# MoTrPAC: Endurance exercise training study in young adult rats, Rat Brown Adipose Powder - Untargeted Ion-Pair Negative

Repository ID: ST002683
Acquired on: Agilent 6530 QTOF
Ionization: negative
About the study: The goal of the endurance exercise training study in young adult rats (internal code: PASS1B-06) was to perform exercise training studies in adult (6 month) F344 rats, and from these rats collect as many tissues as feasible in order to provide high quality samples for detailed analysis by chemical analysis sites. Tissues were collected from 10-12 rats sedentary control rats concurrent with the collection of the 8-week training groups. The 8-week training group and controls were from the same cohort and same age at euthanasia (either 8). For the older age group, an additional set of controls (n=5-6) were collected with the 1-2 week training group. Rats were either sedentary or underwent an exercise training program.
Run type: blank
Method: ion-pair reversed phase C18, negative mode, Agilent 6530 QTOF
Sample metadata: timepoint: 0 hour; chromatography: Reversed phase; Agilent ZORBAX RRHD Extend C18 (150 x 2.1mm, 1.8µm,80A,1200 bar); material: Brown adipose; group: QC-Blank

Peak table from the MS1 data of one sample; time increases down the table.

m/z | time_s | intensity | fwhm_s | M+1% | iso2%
812.032 | 813 | 2.4e3 | 10 | - | -
604.026 | 813 | 2.3e3 | 18 | - | -
790.057 | 813 | 2.2e3 | 13 | - | -
570.019 | 813 | 2.0e3 | 10 | - | -
851.060 | 813 | 2.0e3 | 31 | - | -
847.056 | 813 | 2.0e3 | 41 | - | -
954.253 | 813 | 2.0e3 | 46 | - | -
802.056 | 813 | 1.9e3 | 11 | - | -
449.000 | 813 | 1.9e3 | 19 | - | -
822.052 | 813 | 1.8e3 | 30 | - | -
861.068 | 813 | 1.8e3 | 7 | - | -
532.012 | 813 | 1.8e3 | 10 | - | -
810.050 | 813 | 1.8e3 | 50 | - | -
739.041 | 814 | 4.3e3 | 46 | - | -
693.030 | 814 | 4.2e3 | 26 | - | -
783.062 | 814 | 3.6e3 | 55 | - | -
652.032 | 814 | 3.3e3 | 32 | - | -
684.044 | 814 | 3.2e3 | 45 | - | -
475.002 | 814 | 3.0e3 | 17 | - | -
416.276 | 814 | 3.0e3 | 7 | - | -
624.038 | 814 | 2.4e3 | 6 | - | -
413.000 | 814 | 2.2e3 | 13 | - | -
588.022 | 814 | 2.2e3 | 10 | - | -
768.053 | 814 | 2.1e3 | 31 | - | -
479.012 | 814 | 2.0e3 | 5 | - | -
367.260 | 814 | 1.9e3 | 4 | - | -
877.060 | 814 | 1.7e3 | 21 | 62 | -
544.031 | 814 | 1.6e3 | 7 | - | -
430.255 | 814 | 1.5e3 | 4 | - | -
743.041 | 815 | 4.6e3 | 54 | 69 | -
707.038 | 815 | 4.5e3 | 53 | - | -
713.031 | 815 | 4.5e3 | 33 | - | -
725.039 | 815 | 4.3e3 | 47 | - | -
761.045 | 815 | 3.7e3 | 52 | - | -
656.047 | 815 | 3.2e3 | 63 | - | -
730.046 | 815 | 3.0e3 | 32 | - | -
774.051 | 815 | 2.9e3 | 33 | - | -
682.030 | 815 | 2.9e3 | 6 | - | -
654.036 | 815 | 2.6e3 | 17 | - | -
636.028 | 815 | 2.4e3 | 24 | - | -
584.020 | 815 | 2.4e3 | 21 | - | -
612.037 | 815 | 2.3e3 | 10 | - | -
778.048 | 815 | 2.2e3 | 27 | - | -
552.025 | 815 | 1.9e3 | 7 | - | -
844.063 | 815 | 1.9e3 | 37 | - | -
889.046 | 815 | 1.6e3 | 9 | - | -
573.010 | 816 | 3.9e3 | 14 | - | -
553.010 | 816 | 3.9e3 | 15 | - | -
753.048 | 816 | 3.8e3 | 38 | - | -
787.049 | 816 | 3.5e3 | 48 | - | -
728.044 | 816 | 3.2e3 | 44 | - | -
447.135 | 816 | 3.2e3 | 4 | - | -
674.043 | 816 | 3.0e3 | 44 | - | -
700.034 | 816 | 2.9e3 | 17 | - | -
702.043 | 816 | 2.8e3 | 33 | - | -
718.048 | 816 | 2.7e3 | 33 | - | -
825.054 | 816 | 2.5e3 | 36 | - | -
668.027 | 816 | 2.4e3 | 10 | - | -
525.013 | 816 | 2.4e3 | 10 | - | -
477.005 | 816 | 2.3e3 | 9 | - | -
849.052 | 816 | 2.2e3 | 47 | - | -
836.054 | 816 | 2.0e3 | 28 | - | -
798.058 | 816 | 2.0e3 | 51 | - | -
824.057 | 816 | 2.0e3 | 23 | - | -
454.998 | 816 | 1.9e3 | 12 | - | -
830.060 | 816 | 1.8e3 | 17 | - | -
870.064 | 816 | 1.6e3 | 37 | - | -
895.056 | 816 | 1.5e3 | 13 | - | -
842.062 | 816 | 1.5e3 | 22 | - | -
840.058 | 816 | 1.5e3 | 33 | - | -
759.041 | 817 | 4.5e3 | 53 | - | -
696.040 | 817 | 2.9e3 | 39 | 66 | -
734.049 | 817 | 2.8e3 | 24 | - | -
732.046 | 817 | 2.8e3 | 9 | - | -
664.354 | 817 | 2.7e3 | 8 | - | -
799.062 | 817 | 2.5e3 | 7 | - | -
855.062 | 817 | 2.1e3 | 8 | - | -
814.064 | 817 | 2.0e3 | 11 | - | -
424.997 | 817 | 2.0e3 | 11 | - | -
854.047 | 817 | 1.7e3 | 6 | - | -
640.046 | 818 | 3.2e3 | 9 | - | -
157.123 | 818 | 2.9e3 | 4 | - | -
726.043 | 818 | 2.7e3 | 47 | - | -
786.055 | 818 | 2.7e3 | 45 | - | -
714.045 | 818 | 2.4e3 | 15 | - | -
1039.230 | 818 | 2.2e3 | 13 | - | -
808.058 | 818 | 2.1e3 | 9 | - | -
828.058 | 818 | 1.9e3 | 20 | - | -
871.063 | 818 | 1.9e3 | 9 | - | -
698.102 | 818 | 1.8e3 | 26 | - | -
642.042 | 819 | 3.4e3 | 60 | - | -
758.048 | 819 | 2.6e3 | 44 | - | -
776.051 | 819 | 2.6e3 | 23 | - | -
750.058 | 819 | 2.5e3 | 29 | - | -
521.005 | 819 | 2.3e3 | 22 | - | -
800.056 | 819 | 2.3e3 | 12 | - | -
511.007 | 819 | 2.1e3 | 9 | - | -
839.063 | 819 | 1.8e3 | 6 | - | -
546.023 | 819 | 1.6e3 | 9 | - | -
430.292 | 820 | 3.7e3 | 6 | - | -
